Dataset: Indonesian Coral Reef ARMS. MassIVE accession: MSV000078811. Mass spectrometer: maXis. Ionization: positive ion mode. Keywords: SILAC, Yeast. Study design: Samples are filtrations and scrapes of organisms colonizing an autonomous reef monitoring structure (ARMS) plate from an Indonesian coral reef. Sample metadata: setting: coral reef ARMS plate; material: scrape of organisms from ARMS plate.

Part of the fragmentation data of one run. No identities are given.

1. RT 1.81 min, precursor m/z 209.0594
(109.9138,113)
(115.0348,999)
(116.0441,274)
(117.0130,362)
(122.9443,346)
(122.9754,105)
(124.9721,467)
(138.9646,362)
(142.9485,306)
(142.9818,370)
(174.9646,282)
(194.9053,290)

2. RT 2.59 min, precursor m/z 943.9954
(604.9294,258)
(611.0197,122)
(684.2311,360)
(784.6046,143)
(791.7568,292)
(824.7150,170)
(851.7107,224)
(862.4962,258)
(864.6720,245)
(943.9896,999)

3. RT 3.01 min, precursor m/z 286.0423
(116.9654,340)
(117.0106,505)
(130.9982,773)
(149.0028,381)
(150.9895,402)
(151.0335,350)
(153.0016,360)
(166.9804,494)
(168.9821,453)
(176.9734,433)
(185.9246,422)
(188.9218,330)
(198.9322,999)
(201.0093,505)
(221.0017,371)
(233.8987,237)
(234.9470,299)
(236.0526,505)
(236.9525,309)

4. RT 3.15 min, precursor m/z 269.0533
(98.9703,166)
(100.9843,182)
(106.9007,237)
(112.9886,222)
(120.9946,237)
(131.0007,999)
(132.9953,177)
(136.0633,227)
(143.9375,177)
(149.0096,368)
(150.0153,207)
(151.1094,182)
(151.9670,282)
(162.1727,116)
(166.9856,111)
(167.0209,217)
(170.9621,338)
(173.9443,237)
(177.0016,399)
(178.1192,156)
(185.0112,222)
(185.0410,222)
(193.0975,202)
(195.0134,187)
(197.1203,121)
(209.1235,172)
(214.9575,257)
(234.9593,131)

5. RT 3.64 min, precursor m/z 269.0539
(61.9049,50)
(98.9857,282)
(105.0651,121)
(109.0996,141)
(112.9886,510)
(131.0022,999)
(132.0037,161)
(145.0648,182)
(147.0781,237)
(149.0120,212)
(158.0505,177)
(165.0908,272)
(169.9361,192)
(177.0066,570)
(181.9545,232)
(188.0590,207)
(191.0018,202)
(192.9570,222)
(195.0083,50)
(210.9875,156)
(211.1147,166)
(248.9364,202)

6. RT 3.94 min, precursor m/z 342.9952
(115.0382,544)
(119.0909,455)
(133.0801,544)
(134.0301,200)
(140.0856,588)
(171.0765,322)
(174.1621,522)
(174.9931,621)
(184.0054,444)
(185.0138,444)
(204.9593,511)
(228.9724,400)
(250.1114,389)
(250.9494,755)
(251.1638,444)
(253.1474,999)
(268.9604,821)
(272.1672,400)
(275.0775,266)
(279.2160,466)
(293.9114,588)
(298.1818,433)
(307.2649,477)
(325.2114,422)
(327.1345,477)
(340.2884,400)
(341.1555,444)
(341.2547,544)

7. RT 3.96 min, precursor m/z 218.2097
(98.1011,799)
(105.0750,431)
(113.0574,431)
(131.0060,368)
(131.9508,558)
(136.1074,431)
(149.0110,999)
(201.0293,463)

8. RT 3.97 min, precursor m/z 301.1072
(107.0880,65)
(133.0987,57)
(135.0748,54)
(146.0008,62)
(161.0240,67)
(177.9465,54)
(187.0173,54)
(204.1141,62)
(222.9620,61)
(230.0671,56)
(230.9253,66)
(232.0908,79)
(246.1005,96)
(247.1072,86)
(248.9483,66)
(257.0905,152)
(258.0906,66)
(258.2665,58)
(260.9925,61)
(272.0939,65)
(273.0721,124)
(273.1270,56)
(277.2276,56)
(282.8765,75)
(284.0866,102)
(286.0836,79)
(299.0935,56)
(301.1068,999)

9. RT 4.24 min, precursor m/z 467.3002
(117.9773,325)
(124.0776,525)
(133.0842,999)
(135.0045,205)
(141.0629,308)
(144.0762,263)
(146.0924,285)
(153.0536,240)
(155.0978,285)
(177.1114,554)
(190.1196,303)
(223.1555,257)
(227.1334,245)
(263.0999,188)
(287.1543,291)
(309.1769,200)
(337.2468,200)
(338.2472,240)
(339.2509,188)
(374.9093,240)
(375.1406,217)
(375.2177,268)
(409.2432,211)
(412.2784,708)
(413.2831,400)
(428.2458,308)
(430.8900,325)
(465.2238,388)

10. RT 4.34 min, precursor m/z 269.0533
(46.0157,154)
(98.9789,161)
(112.9857,154)
(125.0968,179)
(131.0004,999)
(132.0060,179)
(146.0324,117)
(149.0117,322)
(159.1182,165)
(165.9691,165)
(167.0220,139)
(167.1018,157)
(172.0077,179)
(177.0080,853)
(177.0931,190)
(177.1196,154)
(180.9411,121)
(180.9598,238)
(181.0803,154)
(184.9684,106)
(187.9580,176)
(195.0210,165)
(206.9337,165)
(214.9551,201)
(223.0517,106)
(234.9813,106)
(238.8966,176)
(251.0101,110)

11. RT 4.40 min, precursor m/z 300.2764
(80.0697,242)
(137.0843,174)
(140.1431,999)
(141.1549,174)
(150.1299,163)
(158.0801,206)
(158.9270,222)
(181.1575,234)
(182.1607,186)
(183.0968,159)
(205.1247,163)
(208.1661,186)
(210.1291,182)
(211.0662,190)
(211.0899,202)
(212.2029,178)
(212.9885,194)
(217.1633,170)
(217.7503,198)
(220.0324,218)
(220.9338,163)
(223.9616,194)
(227.0958,198)
(230.0912,190)
(235.1600,444)
(255.1286,194)
(263.7304,242)
(285.1237,170)

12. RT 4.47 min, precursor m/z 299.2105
(98.9366,192)
(109.0992,178)
(126.0778,205)
(131.0081,205)
(133.0687,210)
(140.1446,219)
(146.0969,214)
(153.0607,205)
(159.9196,219)
(159.9952,245)
(160.9785,210)
(177.9624,192)
(179.1013,241)
(186.0060,178)
(189.1462,210)
(197.1201,183)
(209.1234,192)
(212.0956,170)
(212.1391,174)
(212.1651,259)
(229.0598,174)
(232.0911,227)
(232.9257,192)
(254.1896,326)
(261.1917,210)
(269.1613,174)
(292.1875,183)
(299.2107,999)

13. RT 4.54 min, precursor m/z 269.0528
(98.8536,149)
(109.0972,105)
(119.0801,146)
(121.0472,126)
(130.9992,999)
(137.0844,114)
(139.0746,260)
(141.0320,129)
(149.0055,304)
(149.0953,140)
(150.0153,111)
(151.1437,114)
(167.0216,114)
(177.0030,111)
(177.0586,190)
(178.0182,88)
(179.0075,111)
(179.9220,172)
(191.1168,93)
(195.0094,129)
(195.8787,152)
(209.0759,120)
(212.9981,85)
(219.0210,152)
(221.8519,152)
(228.9545,111)
(246.9801,155)
(253.1077,105)

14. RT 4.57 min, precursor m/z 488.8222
(133.0846,892)
(146.0970,678)
(148.1079,767)
(177.1086,999)
(188.1057,731)
(190.1194,910)
(197.0868,963)
(199.1290,945)
(236.1752,660)
(243.1540,803)
(257.1579,660)
(265.1569,785)
(286.8877,678)
(288.9376,660)
(329.2044,767)
(354.1701,785)
(354.2450,945)
(374.9012,696)
(393.9789,928)
(397.1893,660)
(425.9297,928)
(435.2095,928)
(464.7255,963)
(472.3942,803)
(486.3165,642)
(486.3472,731)
(487.2254,892)
(487.2738,839)

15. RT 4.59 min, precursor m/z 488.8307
(122.9707,666)
(124.0834,999)
(140.0645,515)
(144.0759,681)
(147.0994,742)
(155.0939,560)
(177.1101,606)
(223.1283,636)
(225.0172,636)
(237.1088,636)
(239.1236,727)
(306.8534,590)
(311.8699,636)
(319.8712,712)
(321.9142,666)
(332.9415,575)
(337.2224,575)
(348.9081,666)
(353.0620,712)
(395.0182,515)
(396.0593,712)
(414.2544,575)
(420.3000,575)
(436.9007,530)
(467.1825,560)
(472.3245,772)
(483.2397,590)
(488.8255,545)

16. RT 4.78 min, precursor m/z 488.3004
(132.0467,193)
(134.0831,181)
(145.0523,169)
(145.1002,126)
(166.0840,169)
(220.9277,134)
(269.2135,216)
(272.0326,122)
(275.1139,126)
(285.0967,157)
(290.1870,201)
(303.8241,134)
(304.9283,165)
(313.0695,114)
(318.9001,157)
(348.9749,150)
(355.0692,173)
(359.1840,106)
(361.1822,130)
(369.8886,150)
(376.8727,102)
(414.2907,126)
(452.2680,126)
(473.3198,161)
(473.7226,122)
(485.2937,114)
(485.7849,256)
(488.2933,999)

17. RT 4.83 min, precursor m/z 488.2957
(115.0707,144)
(147.0975,166)
(164.1180,170)
(164.9196,129)
(178.1064,148)
(183.1001,185)
(200.1532,155)
(215.2121,132)
(236.1698,163)
(246.9840,144)
(247.1873,166)
(276.9601,170)
(293.1829,148)
(296.9608,204)
(319.2498,132)
(324.8646,140)
(328.8227,132)
(330.8976,136)
(332.8629,174)
(354.9207,155)
(355.1719,140)
(357.0536,136)
(357.9267,132)
(373.2470,155)
(384.6532,163)
(431.2669,144)
(485.4623,178)
(488.2982,999)

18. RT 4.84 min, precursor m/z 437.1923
(107.9695,229)
(109.0951,186)
(121.0923,173)
(123.1146,177)
(140.0625,203)
(154.0229,177)
(180.0559,160)
(189.0920,160)
(199.0844,164)
(236.1664,173)
(238.1403,169)
(247.1245,212)
(289.1310,203)
(301.2321,164)
(303.1176,160)
(304.1269,199)
(317.0023,225)
(329.9132,177)
(350.2114,212)
(368.8912,169)
(369.9126,186)
(374.2008,190)
(379.1646,151)
(402.6508,199)
(416.7342,208)
(435.1936,186)
(435.2322,177)
(437.1872,999)

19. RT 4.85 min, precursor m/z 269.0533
(98.9760,117)
(103.8831,149)
(112.9890,149)
(113.9864,195)
(118.9935,128)
(121.1000,159)
(130.9997,999)
(133.0186,67)
(136.9425,113)
(146.0323,128)
(149.0057,103)
(158.9951,184)
(162.1223,135)
(164.0515,117)
(171.1082,110)
(177.0056,113)
(177.1354,159)
(179.0771,42)
(194.0532,159)
(198.1279,220)
(212.9201,159)
(219.0450,135)
(242.0167,117)
(252.9594,78)

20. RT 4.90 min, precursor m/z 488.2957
(113.0597,120)
(129.0928,141)
(130.0625,111)
(135.0346,150)
(229.8381,141)
(233.1176,120)
(239.0594,120)
(261.0861,111)
(268.2255,117)
(279.1801,120)
(284.2410,150)
(292.9643,111)
(314.9607,141)
(338.2546,120)
(339.9001,141)
(357.1997,108)
(358.9510,156)
(376.4062,123)
(390.3532,120)
(390.8842,108)
(408.2579,111)
(411.2427,153)
(413.2643,138)
(422.2331,129)
(434.3302,111)
(470.2817,111)
(470.3163,114)
(488.2973,999)

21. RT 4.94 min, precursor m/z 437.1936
(117.0517,169)
(127.0318,199)
(136.1005,154)
(157.0959,120)
(167.0681,128)
(198.8876,124)
(203.1600,176)
(207.0593,210)
(228.9396,143)
(255.0494,124)
(289.1644,120)
(300.8242,124)
(303.1173,158)
(303.3183,169)
(327.0198,116)
(331.2372,120)
(333.8868,146)
(344.3470,169)
(344.9974,150)
(347.1486,120)
(347.9500,143)
(368.2794,146)
(382.1698,240)
(382.6641,165)
(397.2688,139)
(421.2524,154)
(434.2594,165)
(437.1943,999)

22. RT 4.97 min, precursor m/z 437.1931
(90.9071,185)
(97.0986,169)
(125.0168,148)
(135.1113,169)
(176.9238,185)
(213.1674,160)
(251.1208,156)
(264.1767,148)
(273.1083,140)
(277.8885,148)
(278.9047,160)
(285.9858,205)
(298.9535,144)
(300.2006,160)
(300.8976,156)
(302.2906,241)
(302.8895,160)
(303.1111,144)
(303.1157,140)
(303.1294,185)
(303.1875,225)
(311.3723,201)
(328.3322,169)
(355.9302,173)
(373.2357,152)
(435.2525,136)
(435.2816,177)
(437.1895,999)

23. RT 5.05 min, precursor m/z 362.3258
(116.0546,171)
(118.0658,180)
(121.0581,229)
(123.0414,239)
(124.0812,205)
(128.1468,171)
(136.0749,288)
(146.1210,210)
(158.9572,224)
(191.1773,185)
(197.9818,210)
(212.1427,171)
(214.2548,185)
(230.9404,219)
(233.9566,219)
(242.0596,175)
(244.8545,205)
(246.9519,205)
(256.2563,823)
(257.2690,283)
(258.1418,210)
(300.1615,175)
(300.2862,999)
(301.2843,288)
(302.2888,210)
(324.9030,190)
(342.2079,180)
(362.3226,302)

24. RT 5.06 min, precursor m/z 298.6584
(90.0868,714)
(98.9721,856)
(106.0891,682)
(109.1032,824)
(113.0550,714)
(133.0984,809)
(134.0899,761)
(136.1141,682)
(177.1244,666)
(186.0573,666)
(187.1406,793)
(191.0578,983)
(195.1714,714)
(208.9734,666)
(209.0684,809)
(211.1108,634)
(224.0476,634)
(226.1233,714)
(232.9293,809)
(235.1297,761)
(239.0124,698)
(244.1320,999)
(253.1356,824)
(259.8971,777)
(260.9533,729)
(264.1396,666)
(284.1997,714)
(291.0994,634)

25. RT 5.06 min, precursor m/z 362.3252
(114.0901,295)
(132.0974,508)
(133.0639,262)
(161.0944,418)
(169.0798,262)
(184.1078,377)
(189.0666,287)
(189.9927,410)
(204.9106,295)
(206.8898,401)
(212.1329,262)
(234.0780,500)
(238.2438,360)
(238.2653,459)
(241.1063,319)
(248.9258,336)
(252.1802,311)
(256.2610,745)
(257.2714,581)
(268.9226,336)
(275.1696,385)
(300.1471,295)
(300.2846,999)
(301.1652,262)
(301.2868,311)
(320.1555,336)
(344.3111,279)
(362.3199,270)

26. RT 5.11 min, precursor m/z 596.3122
(123.0678,86)
(123.9193,105)
(131.0035,82)
(175.0773,86)
(250.1774,119)
(252.1299,82)
(271.1895,82)
(296.2534,125)
(309.1622,94)
(339.3198,90)
(368.9130,82)
(405.9994,115)
(409.3992,86)
(444.8574,102)
(452.7336,92)
(486.2587,82)
(488.2889,111)
(491.3146,107)
(504.2614,999)
(504.3311,82)
(505.2659,433)
(511.1832,123)
(511.2912,86)
(522.2638,276)
(523.2626,86)
(524.2710,92)
(593.3947,100)
(594.3694,96)

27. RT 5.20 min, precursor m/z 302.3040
(102.0892,177)
(106.0877,137)
(107.9655,141)
(133.0257,133)
(134.9448,195)
(146.9528,159)
(147.1145,159)
(149.0108,188)
(153.0416,148)
(156.9766,170)
(159.1260,170)
(161.0474,151)
(173.1165,159)
(175.0360,162)
(188.0101,144)
(194.9196,159)
(197.9938,137)
(198.1171,141)
(198.9921,130)
(201.9256,133)
(240.2753,155)
(249.1189,151)
(253.1910,137)
(255.0184,177)
(257.0950,159)
(265.0023,202)
(284.2953,195)
(302.3055,999)

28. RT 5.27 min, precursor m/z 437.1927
(90.0361,113)
(112.9920,113)
(134.0949,97)
(141.0936,113)
(165.0804,99)
(166.9833,118)
(169.0135,102)
(169.0420,97)
(176.1380,104)
(199.0674,109)
(203.1856,134)
(210.1641,104)
(218.9241,102)
(231.1465,99)
(246.9835,104)
(250.1729,99)
(273.1011,118)
(290.1503,97)
(291.0834,99)
(301.1835,106)
(303.1172,166)
(324.1505,123)
(332.0348,116)
(337.1317,104)
(341.9434,99)
(387.6798,104)
(435.2428,157)
(437.1935,999)

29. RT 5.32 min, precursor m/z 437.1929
(116.0717,115)
(135.0483,82)
(167.1014,72)
(181.0370,113)
(212.2377,80)
(213.1288,100)
(265.0013,74)
(270.0602,82)
(271.2324,82)
(280.1848,74)
(293.0933,94)
(296.1305,72)
(301.8916,100)
(303.1170,162)
(313.1960,70)
(329.0238,72)
(331.1826,78)
(333.9557,84)
(336.9229,86)
(337.1677,78)
(346.2107,90)
(349.1351,90)
(351.1313,105)
(393.1850,88)
(401.1098,119)
(420.2063,103)
(434.3627,84)
(437.1932,999)

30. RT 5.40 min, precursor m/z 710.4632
(147.0995,340)
(224.1196,307)
(249.1494,222)
(253.1584,411)
(253.7414,327)
(261.0890,281)
(281.1786,242)
(296.2503,261)
(305.1755,268)
(311.1324,274)
(314.1519,294)
(348.1355,287)
(372.2008,222)
(386.8764,287)
(427.2615,242)
(437.1937,999)
(438.2008,895)
(439.1933,261)
(439.2283,385)
(440.2063,333)
(441.2383,261)
(490.7419,235)
(527.3293,268)
(555.2542,222)
(580.8639,235)
(593.7955,281)
(600.8976,248)
(602.6993,294)

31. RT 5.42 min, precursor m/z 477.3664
(159.0801,370)
(195.0577,260)
(243.0731,240)
(247.1676,292)
(250.1764,999)
(250.9431,227)
(251.1852,383)
(252.9081,305)
(259.0955,253)
(273.1729,272)
(277.1049,318)
(279.1196,227)
(280.8614,246)
(285.0128,298)
(292.8888,272)
(305.1996,234)
(310.8996,272)
(330.9579,324)
(335.1897,246)
(342.9408,260)
(346.9034,357)
(356.9470,311)
(367.1492,246)
(379.3846,324)
(400.9981,305)
(444.7737,234)
(475.2646,415)
(475.3529,266)

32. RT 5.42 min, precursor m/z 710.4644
(115.0319,157)
(123.9393,127)
(146.9956,225)
(195.0160,142)
(240.9089,142)
(277.2076,135)
(289.2284,112)
(296.2570,131)
(308.1762,142)
(348.1946,105)
(409.1699,146)
(417.3876,116)
(437.0796,157)
(437.1901,999)
(438.1972,509)
(439.2014,303)
(440.1099,146)
(453.1523,153)
(500.7968,131)
(506.0260,187)
(518.1867,112)
(526.8217,120)
(541.1526,168)
(552.1066,131)
(579.1235,109)
(608.2771,195)
(629.1984,142)
(707.3985,127)

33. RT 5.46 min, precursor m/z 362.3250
(129.1423,95)
(132.1028,230)
(137.9689,109)
(146.1130,326)
(147.1211,107)
(174.9721,123)
(184.0378,107)
(194.1332,98)
(195.1078,102)
(197.9650,109)
(212.2352,175)
(234.1667,114)
(234.9501,109)
(238.2503,214)
(239.2436,116)
(240.2637,121)
(248.9199,98)
(250.9242,95)
(256.2611,608)
(257.2630,165)
(258.2728,119)
(268.9197,100)
(278.1893,133)
(298.7252,116)
(300.2858,999)
(301.2960,354)
(302.2858,98)
(362.3241,207)

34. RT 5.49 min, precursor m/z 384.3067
(107.0798,170)
(115.0661,236)
(127.1080,189)
(132.9059,179)
(135.1154,179)
(175.0249,146)
(181.1174,174)
(185.0627,160)
(216.9640,221)
(219.1005,254)
(233.1446,212)
(235.0967,245)
(240.0294,184)
(242.0906,174)
(244.9854,231)
(251.1388,212)
(253.0190,198)
(253.0697,184)
(256.9440,165)
(285.1003,179)
(300.8585,198)
(313.1720,193)
(314.8649,160)
(315.1864,165)
(324.1358,155)
(337.1057,179)
(344.2286,146)
(384.3085,999)

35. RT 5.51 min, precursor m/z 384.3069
(102.0391,137)
(103.9235,129)
(107.0860,220)
(123.0393,137)
(123.0702,207)
(128.1469,203)
(142.0906,149)
(145.1004,203)
(175.0084,182)
(176.1168,182)
(203.9692,153)
(226.8664,129)
(233.1417,203)
(236.1416,195)
(240.2270,145)
(251.1421,166)
(254.1538,211)
(264.0886,191)
(270.0538,162)
(275.0870,187)
(275.1049,166)
(276.9164,211)
(282.0338,178)
(293.0969,162)
(304.2271,178)
(331.1342,187)
(370.8659,129)
(384.3081,999)

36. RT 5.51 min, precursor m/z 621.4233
(115.0384,201)
(116.0525,171)
(132.9885,166)
(169.0936,226)
(183.1319,166)
(230.2484,231)
(297.2653,216)
(306.0768,196)
(328.0500,211)
(328.2879,201)
(340.2774,602)
(350.1625,196)
(352.1691,171)
(376.9698,191)
(382.1152,176)
(390.2978,216)
(417.1482,186)
(437.7461,166)
(454.1712,191)
(470.4885,196)
(471.2357,246)
(477.0387,196)
(478.9751,211)
(481.1905,171)
(526.8908,166)
(530.8867,236)
(619.3132,186)
(621.4152,999)

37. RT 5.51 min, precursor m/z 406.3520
(72.0735,261)
(119.0812,288)
(123.0382,241)
(130.9992,275)
(132.0972,261)
(143.1256,268)
(154.0548,288)
(158.0127,369)
(160.0583,201)
(187.1317,268)
(235.1151,221)
(250.9529,275)
(254.9421,342)
(256.2604,248)
(262.2417,275)
(269.0245,261)
(275.8807,282)
(284.9391,349)
(289.1204,261)
(300.2864,999)
(340.2800,335)
(341.2368,255)
(344.3136,751)
(345.2043,208)
(345.3316,268)
(361.1563,309)
(391.1633,322)
(406.3557,476)

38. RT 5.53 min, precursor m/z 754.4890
(165.0905,109)
(211.1838,78)
(212.9925,91)
(265.3322,78)
(282.1241,72)
(307.8553,87)
(338.1446,89)
(339.8963,109)
(340.0138,78)
(340.2793,999)
(340.3772,78)
(341.2802,458)
(384.3129,100)
(416.2018,70)
(437.1905,430)
(437.3883,102)
(438.2015,78)
(439.1967,89)
(454.8503,82)
(460.0095,78)
(542.8401,74)
(570.8583,87)
(572.9431,74)
(580.3464,113)
(585.7145,93)
(619.7346,80)
(637.6248,102)
(664.2883,72)

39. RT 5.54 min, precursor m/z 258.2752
(99.9888,445)
(111.0392,433)
(112.9898,999)
(120.9182,566)
(120.9554,518)
(129.0249,590)
(129.0498,397)
(131.0013,541)
(138.9598,505)
(143.0198,493)
(156.9764,373)
(161.0242,578)
(161.1177,445)
(163.0231,493)
(166.9601,481)
(172.1145,493)
(174.9803,493)
(182.9112,470)
(183.1213,433)
(193.0341,313)
(197.9093,518)
(198.9298,457)
(200.9025,530)
(202.9586,493)
(210.1236,361)
(216.9202,385)
(255.0241,481)
(256.2492,614)

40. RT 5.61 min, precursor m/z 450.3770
(111.0120,234)
(133.0645,240)
(135.1180,234)
(151.0485,327)
(171.0014,245)
(211.0856,263)
(221.1443,245)
(221.2065,251)
(231.0346,269)
(232.1705,368)
(250.9752,298)
(256.2622,356)
(278.9773,251)
(285.2285,315)
(288.3395,269)
(290.0623,292)
(300.2928,806)
(301.2945,508)
(305.2350,269)
(319.9752,304)
(331.4006,321)
(341.2078,263)
(344.3167,555)
(373.0350,257)
(388.3400,333)
(389.3394,543)
(448.3025,310)
(450.3777,999)

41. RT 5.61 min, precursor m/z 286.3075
(106.0834,246)
(112.9137,292)
(112.9856,292)
(113.0258,492)
(125.0678,423)
(128.0682,446)
(130.0602,223)
(131.0016,300)
(132.0036,215)
(139.9612,284)
(144.0882,353)
(144.9831,315)
(147.8659,300)
(149.0143,323)
(152.0777,346)
(159.1156,277)
(173.0663,177)
(175.1410,230)
(186.0906,261)
(191.1832,230)
(194.9942,438)
(197.0787,284)
(209.9161,300)
(212.1424,261)
(219.1716,407)
(226.2524,999)
(226.9206,200)
(242.1003,330)

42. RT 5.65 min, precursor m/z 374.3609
(102.0863,325)
(103.0954,235)
(107.0861,253)
(122.0677,223)
(139.0326,253)
(145.1125,301)
(148.9861,247)
(150.0131,277)
(150.1350,247)
(184.1273,325)
(205.0453,241)
(212.1046,259)
(213.1378,211)
(214.8819,331)
(216.8909,229)
(241.0021,229)
(244.9670,253)
(256.2748,229)
(258.9550,373)
(294.3236,271)
(312.3240,806)
(313.3302,656)
(332.2234,259)
(354.3334,614)
(355.2538,223)
(355.3373,349)
(369.1357,259)
(374.3661,999)

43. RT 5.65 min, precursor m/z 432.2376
(107.0820,247)
(114.0926,253)
(119.0841,999)
(120.0880,398)
(133.0648,322)
(135.0773,474)
(203.9694,234)
(204.1059,221)
(218.0415,278)
(242.0692,291)
(245.0636,247)
(245.1104,234)
(254.2841,228)
(257.1805,259)
(258.2765,329)
(297.9832,322)
(298.8943,360)
(313.1548,316)
(318.1442,291)
(326.2466,259)
(328.3057,240)
(329.3159,247)
(338.9944,278)
(372.3510,247)
(373.3425,221)
(400.2419,253)
(414.3524,221)
(430.2581,278)

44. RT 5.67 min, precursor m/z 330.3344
(96.0146,165)
(101.9504,188)
(106.0891,165)
(113.0233,165)
(123.1185,157)
(130.9988,157)
(157.0156,165)
(171.0789,210)
(171.1257,145)
(186.9815,184)
(187.0713,168)
(189.9680,195)
(204.9705,161)
(205.0873,168)
(208.9792,161)
(220.0113,222)
(221.9819,157)
(223.8987,230)
(224.1489,165)
(237.1146,180)
(241.0600,149)
(242.1087,161)
(258.2372,161)
(268.1561,153)
(269.0140,184)
(286.3018,318)
(312.3243,218)
(330.3331,999)

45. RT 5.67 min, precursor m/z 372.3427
(91.0528,227)
(109.0991,196)
(118.0842,294)
(137.0561,227)
(139.0321,227)
(139.1072,232)
(149.0075,227)
(152.0476,232)
(164.9162,210)
(167.1371,210)
(176.8778,210)
(189.0803,205)
(203.9573,201)
(213.0880,192)
(224.9243,196)
(227.0577,201)
(231.9604,241)
(234.9436,187)
(258.9413,210)
(283.1606,214)
(312.3247,794)
(313.3263,183)
(336.3212,415)
(354.3342,999)
(354.8888,205)
(355.3346,477)
(355.3726,232)
(356.3365,321)

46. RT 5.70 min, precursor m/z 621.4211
(171.1152,225)
(177.1134,231)
(192.0888,244)
(265.1432,231)
(280.1808,281)
(297.1306,231)
(320.1946,244)
(324.2854,194)
(325.2252,200)
(325.2862,218)
(338.3135,187)
(347.2735,244)
(352.3136,181)
(362.1998,225)
(363.2157,262)
(367.2400,275)
(369.1992,218)
(394.3017,262)
(437.1922,187)
(444.8525,281)
(448.9380,268)
(469.8310,237)
(477.0284,318)
(480.8833,218)
(488.7672,225)
(489.9781,225)
(617.8559,187)
(619.4012,999)

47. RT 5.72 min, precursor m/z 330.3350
(97.0591,187)
(106.0855,238)
(108.9289,271)
(117.0128,196)
(123.1133,182)
(136.0912,271)
(166.9840,196)
(167.0423,299)
(168.0160,233)
(187.0527,224)
(203.1116,215)
(205.0963,187)
(211.9769,238)
(218.9739,191)
(220.1181,187)
(250.1589,173)
(268.2578,205)
(268.2838,187)
(268.3099,187)
(275.2957,196)
(285.1642,219)
(286.2845,280)
(291.0084,215)
(312.2569,261)
(312.3234,532)
(313.3286,191)
(314.3460,205)
(330.3370,999)

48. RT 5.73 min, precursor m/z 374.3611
(83.9336,259)
(105.0668,259)
(121.0275,302)
(136.0935,331)
(164.9191,259)
(175.1065,251)
(178.0183,288)
(196.1602,288)
(198.9521,323)
(201.0857,331)
(202.0663,316)
(213.0446,251)
(213.1201,402)
(220.0591,251)
(222.0298,259)
(237.1029,273)
(241.9296,388)
(248.1576,302)
(255.1383,323)
(282.0637,302)
(286.3081,288)
(290.9303,323)
(308.9281,309)
(312.3246,999)
(313.3307,288)
(354.3350,589)
(357.2670,302)
(374.3585,899)

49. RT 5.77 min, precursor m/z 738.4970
(135.0737,148)
(155.0072,159)
(187.0526,170)
(209.1206,144)
(263.0963,111)
(293.1137,174)
(311.1499,148)
(315.2322,111)
(321.2112,159)
(324.2846,122)
(348.2430,152)
(437.1908,999)
(438.1978,281)
(439.1961,155)
(439.2378,118)
(453.1534,133)
(514.4197,170)
(523.1872,133)
(532.8279,170)
(534.7500,148)
(554.7897,122)
(555.3759,137)
(577.0898,163)
(585.7668,159)
(603.2904,133)
(646.2622,126)
(649.9712,122)
(738.4922,115)

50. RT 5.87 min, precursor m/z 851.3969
(184.0714,178)
(260.1989,140)
(282.1373,103)
(350.3002,127)
(379.3151,120)
(407.1557,181)
(418.9101,140)
(436.8677,106)
(437.1900,999)
(438.1982,619)
(439.1950,140)
(443.3815,120)
(495.7324,157)
(528.2575,106)
(537.2247,110)
(570.9197,137)
(590.1878,120)
(605.0910,123)
(621.7771,161)
(631.7776,110)
(662.3450,147)
(672.7841,116)
(704.7917,113)
(724.8795,133)
(747.3319,133)
(757.7877,161)
(760.2607,120)
(807.9995,157)

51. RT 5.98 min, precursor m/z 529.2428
(95.0830,60)
(119.0845,64)
(135.0345,76)
(136.0448,76)
(177.1298,64)
(177.1563,57)
(195.1330,55)
(257.2761,55)
(281.1353,58)
(294.9809,68)
(299.0869,60)
(302.2965,58)
(322.1288,58)
(323.0261,64)
(323.1942,64)
(329.2948,61)
(331.2082,69)
(343.3173,69)
(357.3198,58)
(360.9218,54)
(393.1301,69)
(409.9316,65)
(435.1847,55)
(437.1906,999)
(437.2475,67)
(438.1933,317)
(439.2003,141)
(468.3281,68)
